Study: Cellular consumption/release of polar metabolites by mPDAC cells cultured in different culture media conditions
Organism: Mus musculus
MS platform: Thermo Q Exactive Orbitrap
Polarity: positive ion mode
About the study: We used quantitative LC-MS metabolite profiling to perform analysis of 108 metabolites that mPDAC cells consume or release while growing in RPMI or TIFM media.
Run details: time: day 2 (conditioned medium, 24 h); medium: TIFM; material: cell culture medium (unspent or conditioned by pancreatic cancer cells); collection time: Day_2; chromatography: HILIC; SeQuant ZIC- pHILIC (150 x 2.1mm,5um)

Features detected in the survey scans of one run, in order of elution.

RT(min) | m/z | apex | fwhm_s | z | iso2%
3.51 | 247.167 | 3.1e5 | 6 | - | -
3.51 | 194.082 | 3.0e5 | 8 | - | -
3.51 | 152.071 | 2.9e5 | 7 | - | -
3.51 | 266.161 | 2.8e5 | 7 | - | -
3.51 | 220.150 | 2.8e5 | 6 | - | -
3.51 | 384.323 | 2.7e5 | 23 | - | -
3.51 | 235.119 | 2.7e5 | 7 | - | -
3.51 | 460.391 | 2.6e5 | 10 | - | -
3.51 | 188.445 | 2.3e5 | 8 | - | -
3.51 | 100.076 | 2.1e5 | 7 | - | -
3.51 | 165.106 | 2.0e5 | 11 | - | -
3.51 | 260.186 | 2.0e5 | 10 | - | -
3.51 | 210.134 | 1.9e5 | 10 | - | -
3.51 | 138.095 | 1.9e5 | 6 | - | -
3.51 | 216.160 | 1.7e5 | 7 | - | -
3.51 | 440.385 | 1.7e5 | 31 | - | -
3.51 | 187.097 | 1.6e5 | 10 | - | -
3.51 | 374.172 | 1.6e5 | 10 | - | -
3.51 | 231.124 | 1.6e5 | 13 | - | -
3.53 | 125.071 | 8.9e5 | 8 | - | -
3.53 | 208.155 | 7.7e5 | 6 | - | -
3.53 | 79.042 | 7.1e5 | 7 | - | -
3.53 | 314.182 | 6.5e5 | 6 | - | -
3.53 | 361.188 | 4.7e5 | 6 | - | -
3.53 | 162.114 | 4.7e5 | 8 | - | -
3.53 | 638.033 | 4.6e5 | 7 | - | -
3.53 | 204.124 | 4.4e5 | 11 | - | -
3.53 | 424.005 | 4.2e5 | 8 | - | -
3.53 | 127.069 | 4.0e5 | 7 | - | -
3.53 | 102.093 | 3.8e5 | 5 | - | -
3.53 | 78.034 | 3.7e5 | 5 | - | -
3.53 | 159.562 | 3.6e5 | 6 | - | -
3.53 | 662.501 | 3.4e5 | 7 | - | -
3.53 | 104.107 | 3.1e5 | 19 | - | -
3.53 | 188.449 | 3.1e5 | 5 | - | -
3.53 | 283.123 | 3.1e5 | 10 | - | -
3.53 | 157.098 | 3.0e5 | 20 | - | -
3.53 | 159.445 | 2.9e5 | 6 | - | -
3.53 | 117.447 | 2.8e5 | 6 | - | -
3.53 | 335.019 | 2.8e5 | 7 | - | -
3.53 | 202.108 | 2.7e5 | 8 | - | -
3.53 | 523.467 | 2.5e5 | 8 | - | -
3.53 | 506.434 | 2.5e5 | 6 | - | -
3.53 | 350.416 | 2.4e5 | 7 | - | -
3.53 | 176.092 | 2.4e5 | 8 | - | -
3.53 | 133.074 | 2.4e5 | 6 | - | -
3.53 | 92.482 | 2.4e5 | 6 | - | -
3.53 | 221.040 | 2.3e5 | 10 | - | -
3.53 | 250.888 | 2.3e5 | 6 | - | -
3.53 | 256.783 | 2.2e5 | 6 | - | -
3.53 | 688.073 | 2.1e5 | 7 | - | -
3.53 | 173.102 | 2.1e5 | 10 | - | -
3.53 | 145.097 | 2.1e5 | 10 | - | -
3.53 | 192.272 | 2.1e5 | 7 | - | -
3.53 | 149.337 | 2.1e5 | 7 | - | -
3.53 | 384.585 | 2.0e5 | 7 | - | -
3.53 | 411.564 | 2.0e5 | 5 | - | -
3.53 | 85.066 | 2.0e5 | 6 | - | -
3.53 | 97.534 | 1.9e5 | 7 | - | -
3.53 | 264.963 | 1.9e5 | 7 | - | -
3.53 | 302.148 | 1.9e5 | 12 | - | -
3.53 | 94.785 | 1.9e5 | 6 | - | -
3.53 | 107.608 | 1.9e5 | 6 | - | -
3.53 | 395.817 | 1.9e5 | 6 | - | -
3.53 | 211.764 | 1.9e5 | 7 | - | -
3.53 | 85.261 | 1.8e5 | 6 | - | -
3.53 | 115.618 | 1.8e5 | 7 | - | -
3.53 | 173.116 | 1.8e5 | 8 | - | -
3.53 | 784.878 | 1.8e5 | 5 | - | -
3.53 | 119.962 | 1.8e5 | 6 | - | -
3.53 | 99.431 | 1.7e5 | 6 | - | -
3.53 | 174.055 | 1.6e5 | 5 | - | -
3.53 | 109.809 | 1.6e5 | 6 | - | -
3.53 | 202.144 | 1.6e5 | 11 | - | -
3.53 | 72.399 | 1.6e5 | 5 | - | -
3.53 | 93.019 | 1.6e5 | 8 | - | -
3.53 | 89.071 | 1.6e5 | 11 | - | -
3.53 | 320.606 | 1.6e5 | 8 | - | -
3.53 | 437.018 | 1.6e5 | 11 | - | -
3.53 | 90.042 | 1.4e5 | 7 | - | -
3.53 | 93.455 | 1.3e5 | 8 | - | -
3.53 | 74.852 | 1.2e5 | 10 | - | -
3.53 | 98.002 | 1.1e5 | 7 | - | -
3.55 | 80.050 | 8.5e5 | 6 | - | -
3.55 | 119.061 | 7.1e5 | 6 | - | -
3.55 | 170.093 | 6.9e5 | 8 | - | -
3.55 | 159.504 | 6.6e5 | 7 | - | -
3.55 | 109.124 | 4.7e5 | 6 | - | -
3.55 | 161.093 | 4.5e5 | 18 | - | -
3.55 | 119.090 | 4.0e5 | 8 | - | -
3.55 | 274.275 | 3.1e5 | 23 | - | -
3.55 | 523.458 | 2.8e5 | 11 | - | -
3.55 | 271.362 | 2.8e5 | 6 | - | -
3.55 | 245.196 | 2.7e5 | 7 | - | -
3.55 | 586.859 | 2.6e5 | 8 | - | -
3.55 | 92.089 | 2.3e5 | 8 | - | -
3.55 | 168.776 | 2.2e5 | 6 | - | -
3.55 | 172.147 | 2.2e5 | 10 | - | -
3.55 | 216.328 | 2.1e5 | 7 | - | -
3.55 | 132.102 | 2.0e5 | 10 | - | -
